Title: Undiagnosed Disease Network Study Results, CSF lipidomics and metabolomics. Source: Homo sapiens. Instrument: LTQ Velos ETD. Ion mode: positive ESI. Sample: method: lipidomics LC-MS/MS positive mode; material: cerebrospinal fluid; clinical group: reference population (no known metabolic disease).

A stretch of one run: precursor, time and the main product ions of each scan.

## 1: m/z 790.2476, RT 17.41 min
503.1223[57]
649.5027[42]
705.2300[60]
730.7828[42]
731.7797[50]
740.7097[49]
741.3274[66]
758.5435[999]
771.5841[49]
772.5378[44]
773.5831[184]

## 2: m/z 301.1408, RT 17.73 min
106.1348[265]
157.1686[271]
171.0690[346]
241.0790[464]
242.9817[282]
245.0251[737]
255.2853[479]
257.1619[285]
273.0800[224]
283.2298[999]
284.0782[475]

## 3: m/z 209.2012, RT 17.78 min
139.1178[194]
149.0046[999]
153.0923[55]
166.1529[44]
167.0201[493]
182.2238[232]
191.0992[847]

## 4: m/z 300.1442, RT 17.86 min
97.1121[115]
107.9695[93]
167.1541[89]
214.9908[111]
240.0224[450]
240.9379[352]
242.0920[202]
245.1232[97]
256.9331[96]
258.1120[124]
259.1286[157]
264.1004[90]
282.3447[674]
283.1475[999]

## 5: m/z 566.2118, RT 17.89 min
237.0338[999]
311.0736[142]
385.0750[49]
445.1320[58]
481.0201[42]
548.4937[48]
549.4249[61]

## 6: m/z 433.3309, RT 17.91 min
85.0958[459]
99.0704[207]
127.1025[628]
141.1167[791]
149.0071[262]
275.0817[999]
289.1613[896]
293.2330[293]
307.2270[202]
321.0271[65]
323.0002[63]
415.4008[116]
416.2807[196]
433.3293[153]

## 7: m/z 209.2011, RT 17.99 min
139.1138[271]
148.9985[953]
153.1553[80]
167.0414[481]
182.1654[317]
191.0196[999]

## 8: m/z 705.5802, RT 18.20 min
184.0718[999]
185.0408[289]
186.0272[101]
686.6283[44]
687.5739[119]

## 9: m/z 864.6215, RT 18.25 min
520.6827[101]
582.3593[115]
726.6051[120]
779.4965[281]
780.5279[83]
804.6624[299]
805.8417[129]
806.6038[999]
808.5023[167]
826.4957[179]
828.6899[122]
832.6679[111]
846.5981[254]
847.6766[116]

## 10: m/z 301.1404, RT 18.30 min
171.1159[9]
189.2266[11]
240.2745[137]
241.1312[29]
245.0986[43]
258.9158[14]
265.2205[13]
282.2698[14]
283.2422[41]
301.1449[999]

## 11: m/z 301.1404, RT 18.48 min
164.0571[66]
240.2013[999]
241.1800[134]
242.0733[51]
243.0653[58]
245.1263[223]
255.2520[61]
260.1042[74]
269.3304[74]
283.3260[238]

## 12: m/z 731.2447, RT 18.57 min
184.0833[557]
185.0625[93]
237.0770[96]
238.0618[40]
681.2725[173]
682.2227[999]
712.6389[80]

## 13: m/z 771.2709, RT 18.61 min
103.9056[68]
161.0377[59]
162.9557[285]
184.0734[999]
282.9124[57]
349.3486[58]
355.8646[54]
407.2280[63]
503.2108[63]
711.4225[150]
712.4236[102]

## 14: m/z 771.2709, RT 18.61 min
184.0708[79]
711.3864[999]
712.3893[511]
753.1111[58]

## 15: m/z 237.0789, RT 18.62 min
95.1253[108]
104.0275[999]
105.1078[75]
111.1487[49]
159.1535[145]
167.1974[73]
171.0636[189]
177.1220[174]
179.2000[123]
196.0998[59]
207.0231[70]
208.0534[62]
218.1585[132]
219.2488[841]

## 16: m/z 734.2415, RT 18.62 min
184.0492[580]
185.0309[113]
237.0379[43]
239.0443[47]
684.3524[124]
685.1663[999]

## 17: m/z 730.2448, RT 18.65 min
184.0608[126]
237.0755[110]
681.1479[999]

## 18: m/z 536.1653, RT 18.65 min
147.0659[198]
149.0450[384]
221.0846[146]
223.0639[90]
281.0514[999]
299.0621[464]
326.9663[158]
341.0182[158]
344.9770[129]
359.0290[72]
415.0373[387]

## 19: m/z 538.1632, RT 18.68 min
147.0658[311]
149.0449[629]
151.0416[169]
221.0843[146]
281.0513[891]
282.0517[398]
283.0486[999]
299.0618[408]
300.0625[200]
301.0591[489]
328.9630[173]
343.0156[201]
346.9743[151]
417.0351[824]

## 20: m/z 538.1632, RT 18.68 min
281.0219[86]
282.0250[43]
283.0258[112]
505.0685[377]
520.1843[52]
521.0726[999]

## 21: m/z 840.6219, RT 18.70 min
478.3731[71]
526.2979[247]
655.5580[543]
755.5040[330]
780.5853[136]
781.5298[93]
782.5658[999]
804.6029[125]
805.5934[43]

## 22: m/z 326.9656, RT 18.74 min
109.0915[232]
125.1440[261]
133.1335[999]
177.0713[783]
178.9948[253]
215.0634[443]
221.2395[469]
251.0625[801]
253.2616[487]
263.2713[194]
267.2191[471]
269.0711[256]
281.2988[587]
309.2085[874]

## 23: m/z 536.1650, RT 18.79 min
147.0659[195]
149.0451[363]
221.0846[122]
223.0639[80]
281.0515[999]
299.0622[455]
326.9662[134]
341.0182[150]
344.9771[130]
359.0290[74]
415.0373[434]

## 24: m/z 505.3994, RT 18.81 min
221.1369[268]
281.0149[687]
282.0080[604]
283.0669[999]
299.0973[176]
301.0436[133]
343.0734[305]
416.0278[127]
416.9546[642]
417.9790[120]
446.2353[122]
487.3638[236]
488.3575[274]
496.8346[290]

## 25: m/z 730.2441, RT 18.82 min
184.0384[999]
237.0809[75]
681.1522[597]
711.6393[106]
712.6072[66]

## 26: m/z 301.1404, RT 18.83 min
171.0081[14]
189.0606[11]
195.1089[9]
240.1946[192]
241.1096[24]
245.0449[30]
253.0000[12]
255.1946[8]
257.1391[11]
265.0191[12]
283.1898[45]
301.1430[999]

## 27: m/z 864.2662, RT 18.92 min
146.9820[164]
149.0450[143]
184.0687[81]
223.0626[102]
237.0794[674]
266.9980[170]
281.0504[350]
285.0110[195]
299.0626[148]
341.0176[449]
355.0699[999]
359.0287[109]
429.0933[90]
681.4059[149]

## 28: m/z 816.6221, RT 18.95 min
478.5070[48]
502.4161[232]
631.6093[52]
675.5523[112]
757.7432[94]
758.5865[999]
780.6972[145]
781.5834[76]
798.5962[52]
799.7562[95]

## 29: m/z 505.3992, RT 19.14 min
245.0660[81]
332.3911[70]
375.9555[59]
389.3466[81]
434.2931[61]
445.2311[142]
446.1681[97]
455.2608[50]
459.4760[79]
487.4145[598]
488.3103[386]
496.2463[119]
497.1611[475]
505.3921[999]

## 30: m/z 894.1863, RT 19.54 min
146.9821[498]
603.5292[157]
624.5143[158]
625.5089[601]
668.9545[145]
725.3147[235]
726.3164[139]
749.5020[202]
750.5128[125]
781.3796[999]
782.3826[886]
808.5809[175]
837.4340[222]
838.4420[280]

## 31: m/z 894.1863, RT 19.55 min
771.1291[196]
781.4165[78]
787.0173[565]
808.5780[605]
809.6108[157]
833.6732[115]
834.5787[96]
837.4142[487]
838.4868[414]
845.0945[204]
859.1351[265]
875.5661[98]
876.4799[276]
877.1537[999]

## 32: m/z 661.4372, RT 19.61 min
493.2508[348]
549.3131[999]
605.3758[993]
661.4390[400]

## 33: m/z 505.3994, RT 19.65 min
309.1501[82]
364.7307[80]
407.2823[56]
419.9472[90]
420.9232[110]
429.4475[62]
445.3640[270]
447.1816[80]
461.7780[55]
469.3504[103]
487.5357[386]
488.4329[462]
497.0201[959]
505.4060[999]

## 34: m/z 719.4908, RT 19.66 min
184.0316[999]
185.0949[98]

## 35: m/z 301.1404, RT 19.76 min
171.0559[7]
189.0627[8]
209.2373[7]
227.2278[9]
240.2784[171]
245.1957[30]
247.0248[7]
259.2078[8]
269.2912[9]
282.2815[9]
283.1829[68]
284.2484[29]
301.1371[999]

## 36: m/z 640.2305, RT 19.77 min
237.0728[999]
311.0707[136]
371.0870[131]
385.0897[70]

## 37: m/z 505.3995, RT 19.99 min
251.7531[109]
311.6597[86]
353.4380[85]
369.0610[75]
371.1613[111]
393.2811[81]
405.3994[81]
419.7477[75]
421.0466[100]
445.2478[132]
447.2926[197]
487.4135[714]
488.4312[617]
497.0080[999]

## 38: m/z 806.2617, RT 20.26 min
237.0796[999]
238.0803[279]
239.0763[266]
311.0986[52]

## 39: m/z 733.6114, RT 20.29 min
184.0735[999]
185.0770[248]
186.0778[101]

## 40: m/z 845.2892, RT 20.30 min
478.3022[228]
479.2890[78]
504.4630[144]
505.3489[144]
546.3077[76]
588.5582[90]
717.4226[64]
760.6031[999]
774.7061[224]
783.6967[105]
784.6539[381]
785.7600[273]
786.5098[86]
799.7855[60]

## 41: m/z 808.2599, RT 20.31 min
237.0795[999]
238.0801[500]
239.0762[730]
240.0779[151]
241.0726[58]
313.0956[72]

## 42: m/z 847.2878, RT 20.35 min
345.8302[84]
482.3548[106]
503.8342[115]
506.5547[101]
549.3417[456]
569.2702[81]
577.6401[270]
667.8597[89]
761.9062[320]
762.7515[763]
775.6140[87]
776.7639[128]
787.5411[999]
829.9568[260]

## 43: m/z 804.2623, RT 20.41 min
237.0258[181]
754.5213[114]
755.1827[999]

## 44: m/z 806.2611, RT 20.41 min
237.0795[999]
238.0802[274]
239.0763[265]
311.0990[57]

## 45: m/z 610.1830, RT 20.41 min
147.0660[77]
149.0452[156]
221.0848[380]
239.0954[83]
266.9996[196]
281.0516[264]
285.0101[231]
299.0623[122]
326.9665[46]
344.9774[43]
355.0707[999]
400.9855[198]
415.0375[101]

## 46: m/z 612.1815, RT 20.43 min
149.0452[182]
221.0849[390]
222.0851[109]
223.0813[158]
266.9998[137]
281.0516[189]
283.0489[163]
285.0099[160]
287.0070[127]
355.0708[624]
356.0714[389]
357.0684[999]
402.9838[218]
417.0357[135]

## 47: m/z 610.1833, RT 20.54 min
147.0658[63]
149.0450[121]
221.0845[336]
239.0951[74]
266.9992[141]
281.0513[217]
285.0099[176]
299.0620[103]
355.0703[999]
400.9850[152]
415.0372[107]

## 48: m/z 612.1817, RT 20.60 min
149.0448[203]
221.0846[383]
222.0845[119]
223.0809[125]
266.9987[125]
281.0513[206]
283.0486[145]
285.0096[169]
287.0070[131]
355.0701[620]
356.0706[394]
357.0677[999]
402.9821[190]
417.0362[144]

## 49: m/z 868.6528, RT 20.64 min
146.9816[445]
184.0695[219]
249.0390[172]
343.1940[200]
378.7121[171]
414.9550[220]
504.3460[278]
506.3616[524]
526.3286[999]
625.5117[357]
749.4965[246]
762.2870[190]
783.5722[236]
808.5979[192]

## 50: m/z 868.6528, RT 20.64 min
526.4214[104]
783.5783[97]
808.6136[150]
809.5471[61]
810.6089[999]
832.6419[50]

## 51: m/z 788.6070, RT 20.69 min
184.0056[999]
185.0420[257]
186.0410[93]

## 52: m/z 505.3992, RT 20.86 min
311.3432[48]
344.6928[44]
364.2845[43]
406.1005[44]
413.0111[45]
431.2718[47]
446.7832[177]
447.3954[999]
449.5146[74]
487.4509[415]
488.4151[361]
496.9677[546]

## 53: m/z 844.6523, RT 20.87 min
143.8901[43]
146.9821[78]
184.0735[999]
291.0619[53]
306.3617[48]
362.3805[48]
443.2513[63]
462.3096[47]
502.3290[722]
504.3507[55]
506.3607[292]
603.5536[44]
625.5124[63]
709.7174[45]

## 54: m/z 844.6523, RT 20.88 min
184.1019[93]
502.3415[999]
506.4157[302]
659.6557[70]
784.6421[117]
785.6226[302]
786.6802[893]
788.5807[73]
808.6214[347]
809.7405[265]
815.2016[51]
825.9570[53]
826.7512[129]
827.6154[59]

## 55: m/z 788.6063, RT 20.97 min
184.0201[999]
185.0301[280]
186.0431[80]

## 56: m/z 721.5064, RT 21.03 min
133.0856[176]
146.9812[144]
184.0734[999]
185.0765[218]
186.0774[89]
247.2056[165]
291.2344[207]
432.0390[76]
495.2668[205]
496.2587[66]
551.3286[432]
552.3337[111]
607.3930[296]
663.4497[87]

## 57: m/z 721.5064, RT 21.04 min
184.0467[178]
574.5198[84]
575.4504[70]
581.5349[74]
596.6340[62]
597.7144[88]
598.5012[81]
607.4066[69]
662.5433[115]
663.5151[999]
702.9752[136]
703.8074[154]
704.6873[147]
705.4578[521]

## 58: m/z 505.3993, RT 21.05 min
379.3802[99]
393.2666[93]
421.1313[108]
445.4600[206]
446.3589[560]
447.3292[244]
448.1404[109]
449.4321[270]
450.2098[97]
463.1464[227]
487.5028[916]
488.3277[999]
489.3417[91]
497.0245[603]

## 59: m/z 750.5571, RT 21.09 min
184.0735[999]
185.0769[249]
186.0776[95]

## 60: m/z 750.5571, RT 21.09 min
184.0299[999]
185.0513[248]
364.2527[120]
387.2787[45]
390.3870[70]
625.5501[147]
626.6641[159]
663.4404[182]
664.3419[74]
732.6489[74]

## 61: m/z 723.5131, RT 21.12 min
599.6052[119]
608.4352[65]
663.4702[541]
664.5024[999]
705.5051[156]
706.5179[138]

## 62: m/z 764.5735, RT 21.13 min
102.1276[999]
184.0734[46]

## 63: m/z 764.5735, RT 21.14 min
184.0001[425]
378.3022[999]
387.3218[597]
404.3703[616]
480.1328[130]
583.6984[223]
601.6579[176]
663.3949[458]
665.4396[144]
706.4139[125]
721.6235[135]
745.5066[159]
746.5745[537]
747.5610[357]

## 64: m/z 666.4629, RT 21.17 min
440.2080[67]
441.2111[114]
442.2119[112]
495.2708[43]
496.2700[314]
497.2728[999]
498.2755[986]
552.3340[82]
553.3355[575]
554.3382[917]
609.3995[77]
610.4006[360]

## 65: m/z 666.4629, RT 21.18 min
553.3716[77]
554.3328[114]
609.5724[406]
610.4203[999]

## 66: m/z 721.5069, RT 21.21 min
184.0991[999]
185.0948[319]
186.0846[115]
256.2720[54]
337.3428[76]
478.3759[68]
482.4165[140]
492.4314[216]
632.1965[79]
637.1882[93]
653.5561[131]
657.8247[87]
663.5509[414]
704.5760[107]

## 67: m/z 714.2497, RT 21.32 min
207.0451[58]
237.0536[999]
311.1033[161]
355.0400[71]
371.0577[134]
385.0983[58]
445.0803[70]
459.1338[53]

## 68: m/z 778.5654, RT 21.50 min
385.2934[158]
386.2947[298]
387.2667[200]
389.3464[161]
390.2814[453]
392.3355[665]
393.3161[999]
394.2781[526]
637.5679[53]
760.6260[444]

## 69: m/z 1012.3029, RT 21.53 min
149.0451[190]
221.0849[111]
223.0639[117]
225.0437[124]
237.0796[676]
266.9994[309]
281.0515[481]
285.0099[358]
299.0623[201]
341.0181[615]
355.0706[999]
359.0292[296]
415.0370[82]
429.0890[99]

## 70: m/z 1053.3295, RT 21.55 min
726.3405[227]
786.5995[347]
836.6598[262]
935.9575[201]
938.6530[534]
969.5361[452]
972.6248[366]
994.4207[839]
996.4929[999]
997.1200[198]
1008.1352[257]
1035.9653[612]
1036.7666[578]
1037.8710[230]

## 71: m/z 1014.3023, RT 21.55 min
149.0449[254]
225.0438[185]
237.0796[863]
266.9993[283]
281.0514[554]
285.0100[375]
299.0609[284]
341.0174[563]
342.0188[245]
343.0160[217]
355.0704[999]
356.0717[415]
357.0673[454]
359.0281[326]

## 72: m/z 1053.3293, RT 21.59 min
611.4362[322]
794.5756[354]
828.7660[311]
937.1129[486]
937.7828[573]
947.4828[358]
968.4940[653]
980.8491[297]
993.5675[327]
994.7017[701]
995.5552[999]
1017.8187[544]
1035.2979[493]
1044.0577[689]

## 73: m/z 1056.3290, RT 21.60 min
341.0133[265]
627.1089[265]
650.2766[255]
782.7872[306]
892.6865[286]
916.5667[267]
938.7922[370]
940.5994[287]
974.6036[535]
996.6061[255]
998.8086[879]
1010.8446[293]
1026.2861[323]
1038.9288[999]

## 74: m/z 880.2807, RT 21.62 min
163.0606[44]
237.0794[999]
238.0800[270]
239.0762[230]
311.0981[60]

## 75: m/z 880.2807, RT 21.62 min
237.0630[125]
830.6580[284]
831.2739[999]

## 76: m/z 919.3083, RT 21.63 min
492.5118[516]
729.5876[262]
798.5144[451]
812.4242[290]
818.6005[376]
830.9646[360]
833.7288[448]
834.6100[999]
855.6048[345]
858.5021[792]
859.5639[732]
860.5186[622]
861.5923[643]
887.7075[308]

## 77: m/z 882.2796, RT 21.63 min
163.0609[50]
237.0796[999]
238.0804[463]
239.0764[587]
240.0770[108]
241.0732[43]
311.0989[47]
313.0961[54]

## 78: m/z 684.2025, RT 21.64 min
147.0659[117]
149.0451[214]
207.0328[113]
221.0847[422]
225.0433[203]
239.0952[92]
266.9995[106]
281.0515[184]
285.0099[124]
341.0182[999]
355.0706[593]
359.0289[498]
400.9853[151]
429.0891[354]

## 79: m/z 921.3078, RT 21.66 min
492.4958[417]
540.4733[220]
636.3864[260]
664.8012[221]
776.5493[368]
800.6354[294]
801.7326[628]
818.7288[254]
838.7994[250]
860.7169[999]
861.4911[585]
862.9081[665]
863.5655[531]
902.6509[333]

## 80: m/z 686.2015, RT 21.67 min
149.0451[445]
221.0847[619]
225.0435[317]
281.0516[221]
341.0182[999]
342.0186[535]
343.0161[979]
355.0706[460]
356.0711[282]
357.0682[493]
359.0290[453]
360.0292[280]
361.0265[506]
431.0877[320]

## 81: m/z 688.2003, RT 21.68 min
149.0451[338]
221.0847[361]
223.0808[308]
341.0178[336]
342.0183[316]
343.0160[999]
344.0161[432]
345.0140[381]
357.0681[608]
358.0684[255]
359.0616[237]
361.0266[531]
431.0877[334]
433.0859[272]

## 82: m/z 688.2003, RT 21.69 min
343.0040[150]
343.9666[52]
345.0469[71]
355.0783[59]
356.1247[73]
357.1039[180]
358.1081[119]
359.1082[131]
429.0555[161]
430.0774[279]
431.0590[999]
432.0569[638]
433.0433[880]
671.0652[45]

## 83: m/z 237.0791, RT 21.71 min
104.1337[999]
105.0985[93]
159.0423[47]
171.0521[85]
177.2301[64]
179.1498[86]
180.9432[104]
191.1946[82]
201.0781[47]
218.1990[90]
219.1452[478]

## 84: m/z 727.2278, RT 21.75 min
120.9658[807]
164.0081[647]
171.0958[284]
209.8540[303]
262.8334[306]
369.7828[275]
476.1732[362]
506.1329[412]
556.0491[317]
670.6656[385]
683.4790[486]
706.0800[346]
710.4816[999]
723.7330[309]

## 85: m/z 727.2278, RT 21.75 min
546.6740[115]
585.6115[79]
596.4139[64]
602.4996[197]
603.5150[102]
667.7098[78]
682.7682[158]
683.6823[999]
691.6344[125]
698.5888[210]
708.6943[102]
709.5667[159]
710.4960[396]
718.8210[60]

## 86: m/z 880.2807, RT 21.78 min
163.0604[42]
237.0794[999]
238.0799[252]
239.0761[212]
311.0984[51]

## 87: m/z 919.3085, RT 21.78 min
146.9819[765]
506.3593[64]
651.5320[361]
655.5660[165]
656.5723[160]
677.5474[999]
678.5527[773]
775.5263[191]
800.5569[61]
801.5438[543]
802.5447[410]
834.5980[77]
860.6161[175]
861.6218[150]

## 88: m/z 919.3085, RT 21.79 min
785.6912[44]
834.5723[302]
859.8517[77]
860.6309[999]
861.6462[597]
868.5592[113]

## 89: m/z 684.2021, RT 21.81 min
147.0659[100]
149.0451[192]
207.0327[112]
221.0846[409]
225.0433[175]
266.9994[105]
281.0514[172]
285.0099[117]
299.0620[85]
341.0181[999]
355.0705[574]
359.0289[486]
400.9853[130]
429.0889[334]

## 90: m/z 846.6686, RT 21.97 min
96.0816[47]
116.8822[44]
146.9798[58]
184.0733[999]
294.7244[45]
309.2345[54]
504.3451[493]
506.3605[248]

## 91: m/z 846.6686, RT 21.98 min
184.1489[46]
504.3266[357]
506.3550[122]
786.6830[71]
787.5738[126]
788.5762[999]
810.6357[199]
811.6685[46]
817.1641[72]
828.4033[68]
829.5633[46]
